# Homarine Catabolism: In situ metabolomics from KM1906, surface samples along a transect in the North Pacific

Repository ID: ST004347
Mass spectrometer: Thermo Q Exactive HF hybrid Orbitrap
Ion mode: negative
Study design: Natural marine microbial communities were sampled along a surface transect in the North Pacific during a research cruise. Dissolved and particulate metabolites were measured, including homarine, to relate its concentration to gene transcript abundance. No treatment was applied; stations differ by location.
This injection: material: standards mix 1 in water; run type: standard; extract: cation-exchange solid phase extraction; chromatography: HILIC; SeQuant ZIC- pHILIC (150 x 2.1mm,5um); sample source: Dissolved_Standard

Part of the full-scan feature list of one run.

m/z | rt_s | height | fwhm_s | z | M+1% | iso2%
61.987 | 4 | 6.0e7 | 4 | - | - | -
116.927 | 4 | 5.2e7 | 3 | - | - | -
85.998 | 4 | 1.5e7 | 3 | - | - | -
283.264 | 5 | 1.2e8 | 3 | 1 | 20 | -
255.233 | 5 | 1.1e8 | 3 | 1 | 17 | -
96.959 | 5 | 2.0e7 | 4 | - | - | -
157.123 | 5 | 3.5e6 | 5 | 1 | 9 | -
99.925 | 5 | 2.7e6 | 3 | - | - | -
227.201 | 5 | 2.6e6 | 6 | - | - | -
115.920 | 5 | 2.1e6 | 3 | - | - | -
80.964 | 5 | 2.1e6 | 10 | - | - | -
85.028 | 5 | 1.9e6 | 4 | - | - | -
94.992 | 5 | 1.7e6 | 4 | - | - | -
76.969 | 5 | 1.5e6 | 4 | - | - | -
143.107 | 5 | 1.5e6 | 5 | - | - | -
129.091 | 5 | 1.4e6 | 4 | - | - | -
133.013 | 5 | 1.3e6 | 3 | - | - | -
89.023 | 5 | 1.3e6 | 4 | - | - | -
199.170 | 5 | 1.3e6 | 4 | - | - | -
171.138 | 5 | 1.2e6 | 5 | - | - | -
241.217 | 5 | 1.2e6 | 6 | - | - | -
115.075 | 5 | 1.1e6 | 32 | - | - | -
185.154 | 5 | 9.5e5 | 5 | - | - | -
112.985 | 5 | 8.5e5 | 4 | - | - | -
101.060 | 5 | 8.2e5 | 4 | - | - | -
165.019 | 5 | 8.1e5 | 3 | - | - | -
171.102 | 5 | 8.1e5 | 6 | - | - | -
242.176 | 5 | 7.8e5 | 3 | - | - | -
107.035 | 5 | 7.6e5 | 9 | - | - | -
87.008 | 5 | 7.1e5 | 4 | - | - | -
115.003 | 5 | 6.9e5 | 9 | - | - | -
95.979 | 5 | 6.4e5 | 44 | - | - | -
157.086 | 5 | 5.9e5 | 4 | - | - | -
213.186 | 5 | 5.9e5 | 3 | - | - | -
115.039 | 5 | 5.6e5 | 5 | - | - | -
194.905 | 6 | 7.8e6 | 4 | - | - | -
272.883 | 6 | 2.0e6 | 4 | - | - | -
195.905 | 6 | 1.3e6 | 4 | - | - | -
75.008 | 10 | 1.3e6 | 11 | - | - | -
215.074 | 12 | 1.0e6 | 23 | - | - | -
